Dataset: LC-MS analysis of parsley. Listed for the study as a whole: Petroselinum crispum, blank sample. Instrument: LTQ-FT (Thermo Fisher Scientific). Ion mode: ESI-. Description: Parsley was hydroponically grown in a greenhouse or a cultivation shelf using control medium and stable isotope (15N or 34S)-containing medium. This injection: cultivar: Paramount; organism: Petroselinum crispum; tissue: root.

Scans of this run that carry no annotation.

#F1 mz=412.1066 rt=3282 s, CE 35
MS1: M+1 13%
162.0581 = 100
206.0738 = 6
281.1926 = 2
283.0815 = 5
311.3060 = 4
315.3058 = 2
325.1737 = 3
341.3330 = 3
365.8028 = 7
368.2248 = 39
376.2443 = 3
392.1007 = 2
394.1581 = 5
396.2818 = 2

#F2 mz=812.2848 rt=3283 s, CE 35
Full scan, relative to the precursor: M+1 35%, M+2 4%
375.3076 = 3
442.2271 = 3
486.2789 = 13
504.2440 = 37
520.3277 = 2
538.2006 = 16
576.2969 = 2
636.3669 = 5
683.2068 = 4
740.4185 = 6
768.4136 = 3
776.3559 = 7
778.3159 = 3
794.2426 = 100

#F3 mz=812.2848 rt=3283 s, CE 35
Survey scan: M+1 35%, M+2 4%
375.1680 = 6
486.3107 = 15
504.2561 = 29
505.2337 = 8
506.2510 = 4
520.2433 = 12
538.2128 = 100
539.2111 = 5
540.2710 = 4
545.2963 = 6
632.3693 = 5
762.3696 = 4
795.2824 = 41
796.3851 = 37

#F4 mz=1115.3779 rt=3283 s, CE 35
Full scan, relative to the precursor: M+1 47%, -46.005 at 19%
359.4081 = 18
485.3411 = 32
546.8312 = 21
617.7069 = 24
618.5374 = 18
642.7280 = 48
751.5052 = 36
831.1840 = 29
848.5991 = 28
909.1558 = 17
962.9103 = 100
1066.6458 = 20
1071.8289 = 20
1097.3529 = 37

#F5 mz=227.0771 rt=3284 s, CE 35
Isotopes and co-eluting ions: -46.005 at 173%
181.1275 = 100
183.2093 = 6
209.0495 = 5

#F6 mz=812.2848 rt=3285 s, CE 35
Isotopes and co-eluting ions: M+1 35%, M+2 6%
375.1624 = 3
417.3196 = 3
442.3734 = 2
452.2491 = 2
460.3195 = 3
486.2513 = 11
504.2224 = 32
520.2072 = 3
538.2084 = 20
576.1662 = 2
636.2387 = 4
740.3175 = 9
776.2615 = 7
794.3453 = 100

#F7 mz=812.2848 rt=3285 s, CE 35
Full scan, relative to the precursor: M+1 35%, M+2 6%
375.3171 = 7
486.2386 = 18
504.2834 = 40
505.2525 = 10
506.1534 = 5
520.2473 = 14
538.1935 = 100
539.2015 = 6
540.3301 = 5
545.3470 = 4
632.1246 = 4
741.2166 = 4
795.3333 = 48
796.3260 = 47

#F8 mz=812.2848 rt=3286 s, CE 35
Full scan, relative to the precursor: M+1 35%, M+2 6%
375.2032 = 3
442.3556 = 3
486.2562 = 12
504.2261 = 40
505.2264 = 11
538.2520 = 22
539.2243 = 7
545.2789 = 5
563.2966 = 4
740.3145 = 9
776.3268 = 6
777.3480 = 6
794.3209 = 100
795.3941 = 45

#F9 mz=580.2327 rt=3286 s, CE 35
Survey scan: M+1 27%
254.2244 = 9
272.1010 = 7
288.0571 = 6
304.0609 = 2
306.1264 = 100
375.2467 = 6
376.2297 = 8
390.2943 = 2
462.2960 = 3
466.2869 = 3
484.1895 = 3
508.4361 = 4
536.3078 = 20
562.4217 = 5

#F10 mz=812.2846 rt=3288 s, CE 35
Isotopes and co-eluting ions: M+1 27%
375.2589 = 3
486.2091 = 13
504.2411 = 41
505.2509 = 8
520.1937 = 3
538.2178 = 27
539.2519 = 4
545.1693 = 5
740.3747 = 9
741.3568 = 3
776.2856 = 5
777.3452 = 4
794.3394 = 100
795.3350 = 36

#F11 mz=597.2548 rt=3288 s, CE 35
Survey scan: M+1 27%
252.9640 = 13
306.1549 = 21
325.2594 = 6
340.9289 = 4
371.4392 = 6
471.1973 = 4
505.3177 = 4
509.2172 = 4
519.1445 = 21
523.2875 = 4
532.0779 = 8
541.2258 = 70
553.2623 = 21
579.2637 = 100

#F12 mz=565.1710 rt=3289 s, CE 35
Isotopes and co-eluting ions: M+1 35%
272.1790 = 19
315.1567 = 38
316.2936 = 18
369.2031 = 36
370.1803 = 42
385.2056 = 18
386.1363 = 40
387.1188 = 13
491.3362 = 21
492.2559 = 36
521.3867 = 15
522.2983 = 33
535.3670 = 44
536.3500 = 100

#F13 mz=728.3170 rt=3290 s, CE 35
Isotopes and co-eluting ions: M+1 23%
313.3305 = 1
364.2231 = 1
382.1145 = 4
400.3118 = 4
416.2618 = 4
434.2408 = 100
504.3131 = 2
523.4987 = 1
530.2653 = 2
640.8049 = 1
710.2431 = 5

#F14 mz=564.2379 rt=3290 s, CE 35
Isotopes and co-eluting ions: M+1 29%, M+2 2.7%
271.1730 = 25
314.1127 = 8
315.2531 = 25
324.1010 = 7
368.2682 = 9
369.2795 = 56
385.1874 = 35
386.1218 = 19
491.2807 = 45
505.2895 = 7
520.3300 = 16
521.2827 = 71
535.3207 = 100
547.3428 = 11

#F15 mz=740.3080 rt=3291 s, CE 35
254.1048 = 3
272.1514 = 19
306.1632 = 100
564.2308 = 20
611.5032 = 3
622.2321 = 11
640.3378 = 6
660.3384 = 4
678.4372 = 7
680.2512 = 4
695.7574 = 6
696.3951 = 55
704.4702 = 15
722.2769 = 57

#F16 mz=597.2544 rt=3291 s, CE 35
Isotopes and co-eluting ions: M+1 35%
255.2848 = 7
306.2543 = 26
307.1240 = 11
337.2459 = 7
375.3420 = 9
425.2921 = 8
479.2927 = 11
503.3954 = 7
517.3159 = 10
539.2512 = 14
541.2612 = 41
553.1971 = 24
575.3947 = 23
579.1789 = 100

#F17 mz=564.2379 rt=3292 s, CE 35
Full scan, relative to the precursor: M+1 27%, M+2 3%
271.1151 = 9
315.1445 = 12
324.0789 = 6
369.2725 = 24
385.2959 = 13
386.1544 = 10
487.2673 = 6
491.3223 = 14
503.2704 = 7
505.3384 = 4
520.2855 = 49
521.2769 = 100
535.2585 = 44
547.3353 = 7

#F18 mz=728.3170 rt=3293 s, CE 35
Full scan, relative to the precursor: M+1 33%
307.1164 = 1
364.2635 = 1
382.2438 = 5
400.2864 = 4
416.1957 = 4
434.2129 = 100
504.2824 = 1
530.3254 = 1
551.1506 = 1
684.4272 = 2
706.3903 = 1
710.2302 = 8

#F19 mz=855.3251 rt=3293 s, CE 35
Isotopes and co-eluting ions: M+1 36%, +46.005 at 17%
254.0806 = 14
272.1301 = 25
306.1616 = 63
353.2106 = 11
379.2489 = 32
380.1798 = 13
497.4025 = 13
547.5139 = 39
548.2852 = 100
726.2074 = 32
769.1697 = 10
811.2080 = 11
836.6310 = 9
837.2875 = 23

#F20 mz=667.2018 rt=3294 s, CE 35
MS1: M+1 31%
311.1127 = 49
312.1429 = 49
313.2039 = 26
324.1313 = 23
325.1539 = 20
326.2481 = 22
337.3556 = 42
338.2625 = 33
339.1540 = 37
356.3030 = 25
638.5576 = 24
639.3287 = 100
650.2900 = 23
651.2624 = 54

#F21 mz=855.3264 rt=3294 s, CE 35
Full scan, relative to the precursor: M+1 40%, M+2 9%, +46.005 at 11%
254.0417 = 18
272.0518 = 23
306.1454 = 77
379.2005 = 46
419.0839 = 5
497.0845 = 9
547.1520 = 17
548.2090 = 100
582.3700 = 10
725.7139 = 5
726.4235 = 31
811.4590 = 6
836.4007 = 6
837.2130 = 19

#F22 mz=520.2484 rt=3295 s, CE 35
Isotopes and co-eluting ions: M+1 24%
262.2872 = 2
316.1416 = 2
360.6765 = 3
361.3226 = 11
367.3138 = 3
395.2329 = 95
411.3713 = 5
424.3850 = 2
442.4299 = 7
468.3555 = 22
474.3873 = 7
476.3433 = 2
486.2983 = 100
502.1605 = 9

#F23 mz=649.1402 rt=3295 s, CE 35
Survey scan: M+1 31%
283.2750 = 9
313.1425 = 17
417.4450 = 28
418.3301 = 12
469.1993 = 21
473.7849 = 23
481.2125 = 9
587.5955 = 12
603.4095 = 19
604.2674 = 62
605.4503 = 13
606.3104 = 100
631.5739 = 17
632.3989 = 20

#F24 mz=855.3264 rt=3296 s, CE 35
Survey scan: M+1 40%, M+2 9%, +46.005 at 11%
254.1974 = 17
272.1534 = 37
306.1850 = 100
307.1406 = 14
379.2209 = 9
380.1660 = 11
530.2026 = 10
548.2515 = 84
549.3348 = 39
726.2197 = 41
727.2796 = 16
812.2906 = 7
836.6567 = 10
837.3546 = 20

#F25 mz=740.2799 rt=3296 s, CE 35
254.1860 = 6
272.1729 = 14
306.0757 = 100
468.2062 = 6
564.2430 = 79
622.3384 = 15
678.3138 = 7
680.3167 = 8
692.4244 = 8
695.1951 = 6
696.3209 = 46
704.2896 = 27
721.7933 = 22
722.4752 = 43

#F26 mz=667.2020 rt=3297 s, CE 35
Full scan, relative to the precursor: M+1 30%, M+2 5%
219.0121 = 9
307.1049 = 13
308.2427 = 6
311.2310 = 69
322.1284 = 11
323.1400 = 27
325.2417 = 23
337.1433 = 84
341.1213 = 13
355.2791 = 29
517.3240 = 14
637.2278 = 100
639.2816 = 9
649.2874 = 46

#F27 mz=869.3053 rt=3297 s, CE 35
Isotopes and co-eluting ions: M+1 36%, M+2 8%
254.1303 = 13
272.2129 = 18
291.2204 = 32
304.1610 = 32
323.1617 = 8
564.3707 = 29
592.2905 = 7
593.3585 = 7
596.1797 = 100
673.2546 = 10
722.3185 = 6
740.2927 = 72
850.8044 = 8
851.4252 = 52

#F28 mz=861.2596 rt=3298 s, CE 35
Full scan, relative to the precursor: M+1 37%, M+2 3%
283.1715 = 4
315.1550 = 4
325.2444 = 4
327.1088 = 8
339.1775 = 5
359.1656 = 21
373.1876 = 5
401.1982 = 7
443.2413 = 44
471.1891 = 4
503.2701 = 100
517.1994 = 5
816.2264 = 2
829.2773 = 8

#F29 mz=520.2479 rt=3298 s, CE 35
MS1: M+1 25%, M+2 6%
317.1440 = 2
333.2997 = 2
342.3635 = 2
361.2850 = 7
367.2889 = 3
395.2069 = 85
411.0704 = 4
424.3997 = 5
442.4086 = 3
450.0753 = 2
468.3629 = 23
474.4725 = 6
486.2751 = 100
502.2134 = 7

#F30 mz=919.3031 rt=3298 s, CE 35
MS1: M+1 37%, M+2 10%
540.0980 = 32
545.4218 = 21
554.5791 = 27
689.6265 = 57
690.5059 = 45
691.7739 = 31
722.3937 = 23
725.3474 = 23
774.5328 = 22
875.0191 = 26
887.3625 = 40
888.9147 = 31
900.6031 = 100
901.4963 = 97

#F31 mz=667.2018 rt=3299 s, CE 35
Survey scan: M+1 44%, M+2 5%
219.0246 = 15
307.1361 = 8
308.1462 = 8
311.1129 = 74
322.1183 = 16
323.2235 = 27
325.1647 = 25
327.2684 = 6
337.1757 = 80
355.2411 = 32
517.2867 = 13
637.2526 = 100
639.2804 = 6
649.2075 = 47

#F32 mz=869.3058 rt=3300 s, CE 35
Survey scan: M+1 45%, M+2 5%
254.1250 = 11
272.0562 = 17
291.2313 = 37
304.1128 = 28
306.2855 = 6
323.2380 = 9
389.2602 = 6
564.3156 = 30
578.3110 = 7
592.3054 = 6
596.3083 = 100
673.2057 = 24
740.2253 = 88
851.1976 = 57

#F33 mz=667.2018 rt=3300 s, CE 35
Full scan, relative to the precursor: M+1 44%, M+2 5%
311.1874 = 50
312.1699 = 37
323.1357 = 20
324.1225 = 16
325.1778 = 18
326.1828 = 15
337.1595 = 53
338.0936 = 39
355.3228 = 26
356.3017 = 17
637.2263 = 40
638.3414 = 100
649.3849 = 18
650.3631 = 47

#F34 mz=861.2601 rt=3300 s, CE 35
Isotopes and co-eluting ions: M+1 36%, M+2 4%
283.1567 = 4
315.1662 = 5
325.1992 = 5
327.1852 = 11
339.2619 = 7
359.1696 = 24
373.1174 = 4
401.1428 = 8
443.1938 = 33
503.2319 = 100
517.3754 = 5
816.3471 = 3
829.3248 = 9
831.4210 = 5

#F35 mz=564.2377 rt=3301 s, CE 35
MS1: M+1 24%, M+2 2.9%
270.3314 = 1
272.1649 = 1
306.3130 = 2
386.1619 = 1
476.2803 = 1
486.1860 = 3
488.3483 = 3
503.7487 = 2
504.4464 = 3
520.2720 = 5
521.4931 = 14
522.3952 = 100
536.2463 = 7
548.3569 = 3

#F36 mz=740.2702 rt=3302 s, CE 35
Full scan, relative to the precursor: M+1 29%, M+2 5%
254.1021 = 5
272.1639 = 9
288.1758 = 2
306.1100 = 25
564.2416 = 100
622.3424 = 3
640.4344 = 4
678.2787 = 2
680.1934 = 3
692.3460 = 16
695.5953 = 4
696.4164 = 10
704.2538 = 21
722.1774 = 33

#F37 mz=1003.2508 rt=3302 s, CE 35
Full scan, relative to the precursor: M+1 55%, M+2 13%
538.2814 = 24
794.2548 = 47
827.1215 = 17
855.3119 = 53
873.3906 = 100
941.8809 = 23
958.2090 = 17
959.4106 = 17
966.8645 = 20
970.5498 = 47
971.5251 = 17
976.2163 = 19
984.3713 = 37
985.4204 = 18

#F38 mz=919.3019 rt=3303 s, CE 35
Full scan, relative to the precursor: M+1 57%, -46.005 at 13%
381.3620 = 23
579.1119 = 22
690.6836 = 22
702.3040 = 26
723.0031 = 18
823.6193 = 22
845.5651 = 17
857.3913 = 37
870.4435 = 68
875.2640 = 18
882.3660 = 31
896.4044 = 30
900.6466 = 100
901.3736 = 46

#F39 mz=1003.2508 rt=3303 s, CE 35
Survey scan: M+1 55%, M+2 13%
610.4876 = 23
725.5242 = 22
733.4899 = 17
766.4401 = 31
795.4237 = 21
827.1699 = 18
828.4468 = 23
848.1460 = 23
874.3479 = 100
923.1864 = 17
959.4130 = 84
960.2812 = 47
985.4346 = 34
986.4032 = 15

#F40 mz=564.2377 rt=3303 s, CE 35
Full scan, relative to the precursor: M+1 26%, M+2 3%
212.2417 = 2
306.1140 = 12
370.4263 = 2
397.4041 = 2
452.1625 = 2
469.3444 = 3
480.3726 = 2
487.3769 = 2
488.3618 = 3
504.2392 = 5
520.3121 = 9
521.8383 = 39
522.4471 = 100
548.2670 = 2

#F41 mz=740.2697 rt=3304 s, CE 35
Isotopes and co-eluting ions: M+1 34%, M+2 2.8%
254.1711 = 4
272.1772 = 9
291.1924 = 2
306.2084 = 18
546.2452 = 2
564.3195 = 100
622.2540 = 2
640.4471 = 3
678.3607 = 2
680.1013 = 2
692.4162 = 15
696.4436 = 6
704.2738 = 23
722.1998 = 24

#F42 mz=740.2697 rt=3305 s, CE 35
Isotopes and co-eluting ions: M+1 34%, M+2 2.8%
254.0979 = 4
272.1104 = 10
273.0664 = 4
306.0962 = 14
307.1633 = 11
564.4190 = 38
565.3515 = 100
623.2662 = 4
641.5038 = 4
681.2994 = 5
693.3078 = 18
697.2776 = 7
705.3023 = 36
723.3124 = 32

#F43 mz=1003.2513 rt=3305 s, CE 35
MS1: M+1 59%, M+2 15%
504.0944 = 27
538.2186 = 21
709.4651 = 25
794.2126 = 99
827.5034 = 22
855.4257 = 100
873.3265 = 79
882.2992 = 22
934.3844 = 39
941.0581 = 24
952.8320 = 46
959.4357 = 60
966.3956 = 27
970.4862 = 63

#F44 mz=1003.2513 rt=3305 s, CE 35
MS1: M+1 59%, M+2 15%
543.2692 = 57
646.2590 = 75
794.1051 = 47
795.9087 = 95
874.2762 = 54
894.9358 = 44
923.5392 = 72
941.0808 = 45
959.3114 = 62
960.3801 = 100
962.5288 = 53
972.1915 = 68
985.1741 = 49
986.7388 = 49

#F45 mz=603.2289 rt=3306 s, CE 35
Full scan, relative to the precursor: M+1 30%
259.1913 = 28
293.3055 = 12
359.2023 = 8
423.2918 = 18
429.1314 = 11
438.2783 = 19
457.4887 = 11
543.1171 = 9
557.2431 = 100
559.1750 = 20
561.2296 = 10
567.0747 = 9
584.6307 = 15
585.4846 = 36

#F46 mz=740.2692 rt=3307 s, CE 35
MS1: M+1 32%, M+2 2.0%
254.2336 = 3
272.1571 = 7
306.1281 = 13
307.1982 = 7
564.2192 = 26
565.2258 = 100
641.3996 = 3
661.2697 = 3
681.1683 = 3
692.5391 = 3
693.3658 = 19
697.3281 = 5
705.3624 = 30
723.2180 = 30

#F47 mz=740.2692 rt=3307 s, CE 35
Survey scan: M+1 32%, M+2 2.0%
254.1312 = 8
272.1557 = 10
274.2023 = 4
306.2104 = 11
308.2350 = 9
564.3862 = 20
565.4361 = 47
566.3797 = 100
642.5906 = 5
693.5198 = 7
694.4340 = 23
706.3543 = 32
723.4555 = 7
724.3073 = 35

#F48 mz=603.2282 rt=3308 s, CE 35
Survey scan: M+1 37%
293.0670 = 12
323.0639 = 7
329.2574 = 6
374.0865 = 6
456.9575 = 8
475.3668 = 8
511.3082 = 9
515.3997 = 36
543.3435 = 21
544.6727 = 7
557.1391 = 100
559.4966 = 46
561.1150 = 25
586.4726 = 10

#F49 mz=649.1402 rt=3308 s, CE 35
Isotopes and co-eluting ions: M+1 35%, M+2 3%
313.3633 = 15
399.4439 = 11
522.9918 = 13
562.7376 = 10
570.4499 = 8
578.3704 = 8
587.5119 = 35
603.7982 = 10
604.8417 = 17
605.5353 = 54
606.2196 = 100
614.3162 = 9
627.8986 = 10
631.4564 = 20

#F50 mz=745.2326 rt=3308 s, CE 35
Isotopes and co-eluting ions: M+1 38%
269.1685 = 37
311.1477 = 1
431.2469 = 2
475.3111 = 10
545.2792 = 100
546.2552 = 2
547.3625 = 2
563.3099 = 9
567.5135 = 2
625.2934 = 2
700.4901 = 2
701.4309 = 4
727.1068 = 2

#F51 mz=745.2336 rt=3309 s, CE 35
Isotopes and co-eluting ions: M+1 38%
269.0618 = 39
311.1673 = 2
341.2726 = 1
431.3193 = 3
475.2651 = 10
545.3077 = 100
547.3264 = 1
563.3036 = 6
567.2109 = 1
625.3984 = 3
700.3200 = 3
701.4233 = 3
727.3859 = 2

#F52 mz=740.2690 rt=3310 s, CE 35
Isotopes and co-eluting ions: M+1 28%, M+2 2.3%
272.1740 = 7
306.1852 = 8
307.2582 = 7
308.1262 = 9
564.3426 = 19
565.4857 = 51
566.3369 = 100
680.4630 = 5
693.6684 = 7
694.4391 = 18
705.6096 = 5
706.3899 = 32
723.1584 = 10
724.2879 = 44

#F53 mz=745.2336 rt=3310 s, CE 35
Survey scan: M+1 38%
269.0069 = 36
270.1213 = 22
413.7981 = 2
475.2584 = 9
476.3255 = 10
545.3751 = 69
546.3391 = 100
547.3434 = 2
563.1998 = 4
564.4227 = 7
613.9884 = 2
626.1407 = 7
702.2022 = 4
728.1786 = 4

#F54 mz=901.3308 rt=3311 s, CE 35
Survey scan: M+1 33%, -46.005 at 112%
272.1048 = 5
306.1625 = 7
355.1890 = 3
476.1170 = 7
499.2783 = 4
594.2776 = 3
596.3828 = 16
610.1392 = 10
628.2945 = 100
772.3713 = 24
857.4483 = 17
869.4211 = 5
882.5854 = 4
883.3505 = 37

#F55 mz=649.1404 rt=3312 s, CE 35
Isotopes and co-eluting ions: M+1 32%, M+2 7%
201.0333 = 2
399.0959 = 3
410.2098 = 2
473.2540 = 5
561.2118 = 2
572.3320 = 2
586.8802 = 3
603.2200 = 12
604.4412 = 19
605.2855 = 100
613.3027 = 4
621.5842 = 3
627.2674 = 8
631.1795 = 8

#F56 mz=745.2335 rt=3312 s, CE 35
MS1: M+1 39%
269.0425 = 54
270.1355 = 24
431.1453 = 3
475.2867 = 13
476.3256 = 8
545.2437 = 100
546.3144 = 98
548.2191 = 2
563.2333 = 8
564.3090 = 7
626.3964 = 1
676.4095 = 1
702.3661 = 2
728.3061 = 3

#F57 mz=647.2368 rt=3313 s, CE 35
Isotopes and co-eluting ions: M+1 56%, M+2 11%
352.2984 = 5
409.3318 = 8
465.3194 = 6
485.2202 = 6
509.2993 = 8
579.7642 = 11
587.2578 = 54
595.6235 = 8
601.3244 = 8
603.2328 = 100
605.4114 = 16
615.1990 = 6
619.4251 = 8
628.9648 = 16

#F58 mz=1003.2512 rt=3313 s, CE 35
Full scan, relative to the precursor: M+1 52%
440.1967 = 63
488.7567 = 51
643.4615 = 50
680.0920 = 74
714.5143 = 36
841.2433 = 100
882.7224 = 49
931.2965 = 37
960.3309 = 61
961.2729 = 59
973.7097 = 76
982.5057 = 38
986.2705 = 99
987.8796 = 37

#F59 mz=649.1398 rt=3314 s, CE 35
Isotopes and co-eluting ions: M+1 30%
307.3290 = 2
417.3041 = 3
423.3219 = 3
455.3913 = 2
473.3844 = 7
516.0615 = 2
562.6269 = 2
575.1061 = 2
580.6500 = 2
589.5290 = 2
602.4488 = 9
603.4132 = 5
605.1739 = 100
607.4094 = 4

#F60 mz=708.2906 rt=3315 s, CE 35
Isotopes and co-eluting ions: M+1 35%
254.1742 = 20
272.1602 = 9
288.1861 = 16
306.1632 = 56
357.2999 = 8
401.2507 = 21
435.2081 = 25
571.6943 = 3
579.3751 = 22
615.1951 = 5
661.8268 = 3
664.2607 = 16
690.3076 = 100
691.3460 = 5

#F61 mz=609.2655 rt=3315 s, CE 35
400.8915 = 9
433.4253 = 12
455.4461 = 12
461.4869 = 12
487.3696 = 8
491.5286 = 10
497.5888 = 16
529.3021 = 43
531.1862 = 100
560.3460 = 11
564.5507 = 12
573.4031 = 12
577.4299 = 40
591.2220 = 93

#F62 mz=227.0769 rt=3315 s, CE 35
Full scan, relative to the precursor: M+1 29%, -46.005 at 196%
181.0009 = 100
183.0282 = 2
207.0647 = 2
209.2294 = 4
211.0317 = 4

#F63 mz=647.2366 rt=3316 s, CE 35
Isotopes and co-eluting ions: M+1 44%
309.2842 = 17
499.5869 = 8
547.2337 = 7
559.1936 = 13
580.8630 = 9
585.8840 = 16
587.2272 = 22
594.1351 = 7
601.3282 = 18
602.0045 = 8
603.3318 = 100
603.9949 = 7
605.3262 = 24
629.1592 = 14

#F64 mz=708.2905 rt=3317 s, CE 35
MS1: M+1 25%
254.0568 = 15
272.1873 = 8
288.1833 = 12
306.1461 = 38
357.4042 = 4
401.3331 = 18
435.3132 = 27
579.4280 = 33
615.2330 = 4
646.5149 = 6
663.3791 = 2
664.4540 = 5
690.3386 = 100
691.3253 = 5

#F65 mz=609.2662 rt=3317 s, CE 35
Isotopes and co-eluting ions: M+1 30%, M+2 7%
447.3832 = 4
470.4019 = 4
476.2553 = 6
489.4231 = 6
513.4621 = 4
529.3650 = 22
531.1854 = 100
560.1065 = 17
562.4929 = 5
564.5611 = 8
574.3057 = 7
577.5537 = 6
591.2158 = 36
592.4580 = 13

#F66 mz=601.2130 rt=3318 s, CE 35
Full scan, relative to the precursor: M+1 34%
253.1236 = 56
274.2409 = 39
292.9755 = 70
420.9323 = 60
426.3516 = 35
439.3219 = 100
469.4864 = 30
505.7230 = 46
555.0089 = 67
555.8992 = 34
557.5206 = 60
563.3122 = 48
582.7808 = 45
583.4870 = 62

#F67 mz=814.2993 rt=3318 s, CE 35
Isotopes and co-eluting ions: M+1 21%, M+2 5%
375.2634 = 5
486.3057 = 11
504.2672 = 26
505.3546 = 3
520.2180 = 13
538.2074 = 100
539.2337 = 4
651.5047 = 10
752.6176 = 3
762.4062 = 4
770.2607 = 3
778.3218 = 4
795.3118 = 10
796.3259 = 32

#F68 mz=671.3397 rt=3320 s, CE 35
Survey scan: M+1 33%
481.2756 = 3
499.3946 = 1
508.3964 = 2
518.3630 = 5
538.4222 = 2
550.1920 = 2
583.4776 = 76
627.3570 = 100
653.4809 = 2

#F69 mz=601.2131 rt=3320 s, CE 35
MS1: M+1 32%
253.1565 = 35
271.2163 = 52
306.0679 = 44
343.2537 = 33
393.0364 = 26
417.2854 = 24
439.2557 = 75
472.4064 = 23
555.1370 = 24
557.2576 = 100
562.2255 = 33
563.2953 = 65
579.8348 = 35
583.4979 = 33

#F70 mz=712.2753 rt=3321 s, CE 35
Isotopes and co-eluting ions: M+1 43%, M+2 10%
253.0827 = 2
254.0608 = 4
272.0656 = 5
288.1612 = 3
306.1445 = 100
333.3251 = 2
405.4112 = 10
466.2513 = 2
560.2994 = 4
576.6957 = 3
668.4832 = 3
693.2173 = 3
694.3237 = 12
703.0981 = 3

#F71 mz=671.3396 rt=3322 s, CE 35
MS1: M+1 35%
313.1555 = 1
398.1442 = 2
435.6653 = 1
481.4180 = 5
542.2748 = 1
583.4650 = 89
627.3367 = 100
653.3723 = 2

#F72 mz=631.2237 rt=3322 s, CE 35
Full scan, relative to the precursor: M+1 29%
231.0892 = 48
467.1260 = 79
484.4564 = 37
500.2731 = 100
502.1153 = 44
545.2157 = 43
569.3273 = 56
571.2597 = 48
572.3492 = 35
584.2064 = 53
585.1069 = 75
586.6356 = 61
587.4849 = 63
613.3895 = 63

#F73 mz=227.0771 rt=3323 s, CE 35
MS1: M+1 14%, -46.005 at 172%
181.0525 = 100
183.0136 = 5
209.1476 = 3
211.0892 = 5
212.1166 = 1

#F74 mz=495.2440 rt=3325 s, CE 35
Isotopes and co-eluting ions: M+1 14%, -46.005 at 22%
199.1554 = 2
253.1890 = 1
259.0077 = 1
311.1511 = 2
349.1790 = 2
370.7338 = 1
421.1671 = 1
431.1422 = 9
448.7744 = 7
449.3798 = 100
451.1504 = 5
463.1961 = 11
476.7418 = 4
477.4793 = 2

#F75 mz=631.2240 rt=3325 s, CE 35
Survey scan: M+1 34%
292.9336 = 28
306.3034 = 17
489.9990 = 27
502.4722 = 27
543.5795 = 14
563.3605 = 26
569.1265 = 15
571.4034 = 19
585.2313 = 67
587.1935 = 100
595.2302 = 15
609.4034 = 16
612.5447 = 17
613.3399 = 13

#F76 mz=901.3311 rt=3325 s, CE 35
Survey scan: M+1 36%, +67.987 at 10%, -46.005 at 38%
306.1497 = 11
400.2829 = 3
444.1567 = 2
499.3685 = 4
563.2764 = 9
596.1985 = 24
610.4134 = 10
628.2751 = 100
767.1885 = 2
772.3135 = 36
855.2377 = 3
857.3359 = 9
869.1942 = 4
883.2404 = 38

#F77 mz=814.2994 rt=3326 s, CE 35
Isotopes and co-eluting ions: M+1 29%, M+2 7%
375.2100 = 3
417.2242 = 2
468.2297 = 4
486.3029 = 20
504.2742 = 33
505.2297 = 2
520.3501 = 9
538.2874 = 100
545.3662 = 3
632.3192 = 5
770.1824 = 3
778.3015 = 3
795.2757 = 10
796.4160 = 31

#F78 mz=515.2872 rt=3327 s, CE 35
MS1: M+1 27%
178.0205 = 12
311.2529 = 12
327.2277 = 32
343.2844 = 9
354.3975 = 32
368.4387 = 12
386.3345 = 28
396.3359 = 24
397.3881 = 12
414.3914 = 45
439.3841 = 100
456.3853 = 15
471.4245 = 54
497.3499 = 45

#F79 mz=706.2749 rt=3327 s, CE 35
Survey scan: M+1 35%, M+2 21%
254.2028 = 3
272.1282 = 9
288.0524 = 7
306.1882 = 100
355.4073 = 3
389.3335 = 5
433.0152 = 6
577.2989 = 4
626.6101 = 2
660.0751 = 2
661.5028 = 8
662.4064 = 8
670.4416 = 2
688.1119 = 12

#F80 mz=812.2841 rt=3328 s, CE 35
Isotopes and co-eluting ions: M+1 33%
375.1411 = 3
452.0787 = 3
486.2592 = 6
504.1588 = 24
520.3455 = 3
538.3324 = 11
683.4420 = 5
732.4738 = 3
740.3536 = 4
749.1649 = 4
750.3893 = 4
768.3788 = 4
776.3035 = 7
794.2588 = 100

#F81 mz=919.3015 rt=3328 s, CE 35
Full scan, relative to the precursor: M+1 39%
323.1493 = 27
343.2801 = 38
635.9809 = 29
723.5930 = 42
728.3764 = 27
737.5641 = 74
844.4642 = 100
856.4618 = 33
858.3726 = 58
874.4016 = 38
888.9783 = 49
890.1696 = 32
902.3444 = 90
906.1238 = 47

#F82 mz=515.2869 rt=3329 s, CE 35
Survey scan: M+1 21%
178.1107 = 12
311.3278 = 15
327.2776 = 27
343.2348 = 14
354.3259 = 28
370.3884 = 11
386.2812 = 34
396.3719 = 30
414.3677 = 31
429.4976 = 9
439.3752 = 100
456.4190 = 16
471.4807 = 52
497.4288 = 44

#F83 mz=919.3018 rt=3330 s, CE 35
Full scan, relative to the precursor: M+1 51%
363.3351 = 41
418.3574 = 41
469.2410 = 28
547.3461 = 29
554.4327 = 33
560.4751 = 27
794.6035 = 27
831.3467 = 30
838.9482 = 82
860.1425 = 34
862.1454 = 45
876.4547 = 96
901.3887 = 100
902.4191 = 46

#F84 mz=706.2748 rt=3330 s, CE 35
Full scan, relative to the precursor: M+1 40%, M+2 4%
210.0391 = 2
254.1649 = 8
272.2206 = 8
288.0244 = 9
306.1612 = 100
389.4082 = 5
432.9069 = 2
433.5181 = 1
485.5930 = 1
660.4002 = 1
661.3612 = 7
662.3444 = 11
687.7526 = 5
688.4213 = 8

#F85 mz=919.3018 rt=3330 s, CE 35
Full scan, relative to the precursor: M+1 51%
550.5207 = 42
563.2191 = 33
616.9624 = 42
717.4354 = 34
729.3666 = 35
791.5270 = 53
828.3778 = 33
833.0884 = 38
857.2159 = 41
875.1890 = 47
875.9724 = 34
877.3405 = 45
898.6188 = 57
903.2872 = 100

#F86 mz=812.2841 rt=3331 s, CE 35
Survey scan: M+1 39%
375.2464 = 5
417.1168 = 4
470.3842 = 3
486.2705 = 11
504.2936 = 38
538.3278 = 15
683.3370 = 9
734.6837 = 4
740.3267 = 6
760.2152 = 4
768.2909 = 3
776.4224 = 8
793.7244 = 13
794.3743 = 100

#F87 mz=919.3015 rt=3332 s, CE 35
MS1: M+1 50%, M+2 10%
367.2681 = 41
411.0807 = 36
501.2991 = 40
579.6867 = 35
583.2321 = 40
680.2288 = 36
725.2425 = 46
757.5203 = 54
767.7991 = 35
769.3127 = 38
867.2171 = 41
888.2840 = 38
898.6986 = 87
903.4106 = 100

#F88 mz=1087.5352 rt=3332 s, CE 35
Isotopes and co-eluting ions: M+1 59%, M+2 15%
523.4770 = 13
569.5685 = 2
595.1337 = 2
613.5737 = 4
701.6088 = 5
907.4037 = 7
925.6302 = 100
967.6558 = 1
1069.5898 = 3

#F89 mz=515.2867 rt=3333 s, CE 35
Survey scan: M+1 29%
179.2291 = 10
327.3947 = 25
328.3236 = 25
370.9722 = 9
386.8190 = 10
397.4482 = 44
398.3041 = 9
415.3400 = 31
430.4155 = 11
439.5215 = 26
440.4354 = 100
457.2621 = 18
472.4181 = 67
498.3044 = 50

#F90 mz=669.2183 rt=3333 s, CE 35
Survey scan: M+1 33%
295.1703 = 2
296.2598 = 1
297.1610 = 2
311.0685 = 100
327.1115 = 1
343.1210 = 4
355.4155 = 1
357.2865 = 14
507.1365 = 6
609.7475 = 1
631.3926 = 2
639.4739 = 2
651.4137 = 2
653.3715 = 3

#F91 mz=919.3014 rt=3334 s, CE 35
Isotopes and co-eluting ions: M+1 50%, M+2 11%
459.4225 = 11
561.4979 = 18
565.0594 = 15
651.2758 = 12
695.0938 = 14
721.7993 = 17
843.3996 = 14
861.4543 = 31
874.4290 = 23
875.3655 = 16
887.7364 = 19
889.2131 = 54
900.3674 = 33
901.3757 = 100
